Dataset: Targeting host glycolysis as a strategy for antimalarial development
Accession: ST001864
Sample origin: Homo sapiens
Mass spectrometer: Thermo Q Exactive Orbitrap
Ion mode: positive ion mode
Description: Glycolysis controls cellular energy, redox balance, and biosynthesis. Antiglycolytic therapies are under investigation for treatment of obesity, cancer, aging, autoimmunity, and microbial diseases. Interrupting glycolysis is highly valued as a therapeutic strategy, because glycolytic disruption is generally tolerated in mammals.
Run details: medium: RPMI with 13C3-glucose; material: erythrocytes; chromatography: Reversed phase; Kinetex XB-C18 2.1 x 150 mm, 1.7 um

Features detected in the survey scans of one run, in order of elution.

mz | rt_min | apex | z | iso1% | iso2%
129.055 | 0.08 | 6.8e4 | - | - | -
140.115 | 0.08 | 5.1e4 | - | - | -
187.133 | 0.09 | 4.8e4 | - | - | -
122.097 | 0.11 | 4.7e4 | - | - | -
126.067 | 0.12 | 5.3e4 | - | - | -
170.081 | 0.12 | 4.6e4 | - | - | -
103.059 | 0.13 | 5.4e4 | - | - | -
140.996 | 0.13 | 4.6e4 | - | - | -
163.050 | 0.13 | 4.3e4 | - | - | -
186.076 | 0.14 | 5.4e4 | - | - | -
223.944 | 0.14 | 5.3e4 | - | - | -
126.092 | 0.14 | 5.1e4 | - | - | -
266.233 | 0.14 | 4.9e4 | - | - | -
286.958 | 0.14 | 4.9e4 | - | - | -
181.097 | 0.14 | 4.6e4 | - | - | -
155.118 | 0.16 | 4.7e4 | - | - | -
86.033 | 0.19 | 4.5e4 | - | - | -
324.217 | 0.20 | 7.6e4 | - | - | -
79.029 | 0.20 | 6.9e4 | - | - | -
67.055 | 0.20 | 5.0e4 | - | - | -
75.058 | 0.20 | 4.7e4 | - | - | -
115.070 | 0.22 | 4.8e4 | - | - | -
131.123 | 0.23 | 5.5e4 | - | - | -
143.118 | 0.23 | 4.8e4 | - | - | -
220.118 | 0.26 | 2.9e5 | - | - | -
118.968 | 0.26 | 4.5e4 | - | - | -
129.055 | 0.27 | 8.6e4 | - | - | -
152.074 | 0.27 | 4.7e4 | - | - | -
128.971 | 0.27 | 4.6e4 | - | - | -
172.097 | 0.28 | 5.0e4 | - | - | -
98.962 | 0.29 | 5.3e4 | - | - | -
134.060 | 0.29 | 5.0e4 | - | - | -
104.043 | 0.30 | 6.0e4 | - | - | -
197.190 | 0.30 | 5.6e4 | - | - | -
100.113 | 0.30 | 5.0e4 | - | - | -
168.066 | 0.30 | 4.7e4 | - | - | -
118.066 | 0.31 | 5.5e4 | - | - | -
211.941 | 0.32 | 4.7e4 | - | - | -
151.148 | 0.32 | 4.6e4 | - | - | -
74.063 | 0.35 | 8.1e4 | - | - | -
189.074 | 0.35 | 7.1e4 | - | - | -
261.110 | 0.35 | 6.7e4 | - | - | -
154.131 | 0.35 | 6.4e4 | - | - | -
377.263 | 0.35 | 6.1e4 | - | - | -
126.925 | 0.35 | 6.1e4 | - | - | -
163.965 | 0.35 | 5.9e4 | - | - | -
246.910 | 0.35 | 4.9e4 | - | - | -
126.972 | 0.36 | 5.7e4 | - | - | -
266.233 | 0.36 | 5.4e4 | - | - | -
371.316 | 0.36 | 4.8e4 | - | - | -
286.959 | 0.36 | 4.6e4 | - | - | -
144.139 | 0.37 | 5.1e4 | - | - | -
237.221 | 0.37 | 4.7e4 | - | - | -
129.054 | 0.38 | 7.3e4 | - | - | -
421.318 | 0.38 | 5.6e4 | - | - | -
89.941 | 0.38 | 5.4e4 | - | - | -
126.078 | 0.38 | 4.6e4 | - | - | -
159.102 | 0.39 | 5.0e4 | - | - | -
447.117 | 0.39 | 4.8e4 | - | - | -
132.984 | 0.39 | 4.7e4 | - | - | -
74.063 | 0.40 | 6.1e4 | - | - | -
115.070 | 0.40 | 4.7e4 | - | - | -
79.015 | 0.42 | 7.8e4 | - | - | -
201.124 | 0.42 | 4.9e4 | - | - | -
181.951 | 0.44 | 6.0e4 | - | - | -
329.005 | 0.44 | 5.0e4 | - | - | -
178.058 | 0.45 | 5.6e4 | - | - | -
203.143 | 0.45 | 5.2e4 | - | - | -
142.967 | 0.45 | 4.9e4 | - | - | -
159.962 | 0.45 | 4.7e4 | - | - | -
183.113 | 0.45 | 4.7e4 | - | - | -
118.968 | 0.45 | 4.7e4 | - | - | -
168.066 | 0.45 | 4.5e4 | - | - | -
223.989 | 0.46 | 5.5e4 | - | - | -
126.972 | 0.46 | 5.2e4 | - | - | -
85.102 | 0.46 | 4.4e4 | - | - | -
129.055 | 0.48 | 7.2e4 | - | - | -
108.914 | 0.48 | 6.5e4 | - | - | -
87.064 | 0.48 | 5.3e4 | - | - | -
136.105 | 0.49 | 7.1e4 | - | - | -
239.107 | 0.49 | 5.6e4 | - | - | -
116.079 | 0.49 | 5.3e4 | - | - | -
126.067 | 0.51 | 4.4e4 | - | - | -
533.192 | 0.52 | 8.1e4 | - | - | -
258.251 | 0.52 | 6.7e4 | - | - | -
173.118 | 0.52 | 5.7e4 | - | - | -
299.062 | 0.53 | 6.9e4 | - | - | -
550.218 | 0.53 | 5.6e4 | - | - | -
191.143 | 0.53 | 5.2e4 | - | - | -
170.081 | 0.53 | 5.1e4 | - | - | -
297.083 | 0.54 | 2.1e5 | - | - | -
459.172 | 0.54 | 1.7e5 | 1 | 36 | -
231.211 | 0.54 | 1.1e5 | - | - | -
249.221 | 0.54 | 7.5e4 | - | - | -
224.063 | 0.54 | 6.9e4 | - | - | -
447.117 | 0.54 | 5.6e4 | - | - | -
246.910 | 0.54 | 4.4e4 | - | - | -
286.958 | 0.55 | 4.5e4 | - | - | -
476.199 | 0.56 | 1.4e5 | - | - | -
156.066 | 0.56 | 5.8e4 | - | - | -
327.008 | 0.56 | 5.7e4 | - | - | -
259.206 | 0.56 | 5.6e4 | - | - | -
148.097 | 0.56 | 5.6e4 | - | - | -
122.097 | 0.56 | 5.4e4 | - | - | -
171.113 | 0.56 | 5.3e4 | - | - | -
126.925 | 0.56 | 5.2e4 | - | - | -
129.054 | 0.57 | 7.1e4 | - | - | -
127.123 | 0.57 | 5.3e4 | - | - | -
151.148 | 0.59 | 4.9e4 | - | - | -
103.059 | 0.59 | 4.8e4 | - | - | -
131.071 | 0.60 | 5.5e4 | - | - | -
129.055 | 0.63 | 7.2e4 | - | - | -
201.124 | 0.63 | 4.0e4 | - | - | -
142.967 | 0.64 | 5.5e4 | - | - | -
261.110 | 0.64 | 5.0e4 | - | - | -
144.139 | 0.64 | 4.9e4 | - | - | -
71.087 | 0.65 | 5.8e4 | - | - | -
191.082 | 0.66 | 4.7e4 | - | - | -
159.102 | 0.68 | 5.6e4 | - | - | -
131.114 | 0.68 | 4.7e4 | - | - | -
184.961 | 0.68 | 4.6e4 | - | - | -
147.117 | 0.69 | 5.6e4 | - | - | -
284.961 | 0.69 | 5.5e4 | - | - | -
75.058 | 0.69 | 5.2e4 | - | - | -
217.195 | 0.70 | 6.3e4 | - | - | -
248.148 | 0.70 | 5.8e4 | - | - | -
237.221 | 0.70 | 5.7e4 | - | - | -
158.118 | 0.70 | 4.9e4 | - | - | -
140.996 | 0.70 | 4.5e4 | - | - | -
223.989 | 0.70 | 4.3e4 | - | - | -
131.123 | 0.71 | 6.2e4 | - | - | -
67.055 | 0.71 | 5.8e4 | - | - | -
115.059 | 0.71 | 5.8e4 | - | - | -
143.118 | 0.71 | 5.7e4 | - | - | -
118.968 | 0.71 | 5.5e4 | - | - | -
129.055 | 0.72 | 7.2e4 | - | - | -
447.117 | 0.72 | 6.1e4 | - | - | -
186.076 | 0.72 | 5.4e4 | - | - | -
421.318 | 0.72 | 5.2e4 | - | - | -
86.033 | 0.72 | 5.0e4 | - | - | -
191.143 | 0.72 | 4.5e4 | - | - | -
98.962 | 0.72 | 4.4e4 | - | - | -
102.064 | 0.73 | 5.2e4 | - | - | -
204.967 | 0.74 | 5.4e4 | - | - | -
77.071 | 0.77 | 5.8e4 | - | - | -
183.113 | 0.77 | 4.7e4 | - | - | -
126.092 | 0.77 | 4.6e4 | - | - | -
127.123 | 0.78 | 5.4e4 | - | - | -
168.066 | 0.79 | 4.1e4 | - | - | -
116.090 | 0.80 | 4.9e4 | - | - | -
133.086 | 0.80 | 4.8e4 | - | - | -
324.217 | 0.82 | 7.6e4 | - | - | -
148.097 | 0.82 | 5.5e4 | - | - | -
126.067 | 0.82 | 4.6e4 | - | - | -
205.097 | 0.83 | 2.5e5 | - | - | -
147.117 | 0.83 | 5.2e4 | - | - | -
266.233 | 0.83 | 5.1e4 | - | - | -
85.102 | 0.83 | 4.5e4 | - | - | -
132.984 | 0.83 | 4.5e4 | - | - | -
217.954 | 0.83 | 4.4e4 | - | - | -
247.191 | 0.85 | 5.4e4 | - | - | -
261.110 | 0.85 | 5.2e4 | - | - | -
157.086 | 0.85 | 5.0e4 | - | - | -
131.123 | 0.86 | 6.8e4 | - | - | -
419.316 | 0.86 | 6.3e4 | - | - | -
171.113 | 0.86 | 5.4e4 | - | - | -
122.097 | 0.87 | 5.3e4 | - | - | -
74.063 | 0.88 | 6.9e4 | - | - | -
99.092 | 0.88 | 5.5e4 | - | - | -
152.983 | 0.90 | 1.9e5 | - | - | -
154.981 | 0.90 | 1.3e5 | - | - | -
170.994 | 0.90 | 7.6e4 | - | - | -
203.007 | 0.91 | 2.5e5 | - | - | -
207.986 | 0.91 | 2.3e5 | - | - | -
214.982 | 0.91 | 1.9e5 | - | - | -
184.970 | 0.91 | 1.6e5 | - | - | -
292.995 | 0.91 | 1.2e5 | - | - | -
252.885 | 0.91 | 1.1e5 | - | - | -
227.945 | 0.91 | 9.4e4 | - | - | -
202.981 | 0.91 | 9.2e4 | - | - | -
182.033 | 0.93 | 2.5e5 | - | - | -
184.031 | 0.93 | 1.1e5 | - | - | -
101.978 | 0.93 | 1.1e5 | - | - | -
145.001 | 0.93 | 8.4e4 | - | - | -
254.882 | 0.93 | 7.5e4 | - | - | -
221.942 | 0.94 | 2.6e5 | - | - | -
99.981 | 0.94 | 2.3e5 | - | - | -
244.958 | 0.94 | 2.2e5 | - | - | -
94.975 | 0.94 | 2.1e5 | - | - | -
246.956 | 0.94 | 2.0e5 | - | - | -
223.940 | 0.94 | 2.0e5 | - | - | -
145.035 | 0.94 | 1.3e5 | - | - | -
203.077 | 0.94 | 1.2e5 | - | - | -
157.939 | 0.94 | 1.0e5 | - | - | -
112.986 | 0.94 | 8.0e4 | - | - | -
251.830 | 0.95 | 1.7e5 | - | - | -
254.987 | 0.95 | 1.5e5 | - | - | -
112.539 | 0.95 | 1.4e5 | - | - | -
191.044 | 0.95 | 1.3e5 | - | - | -
217.105 | 0.95 | 1.2e5 | - | - | -
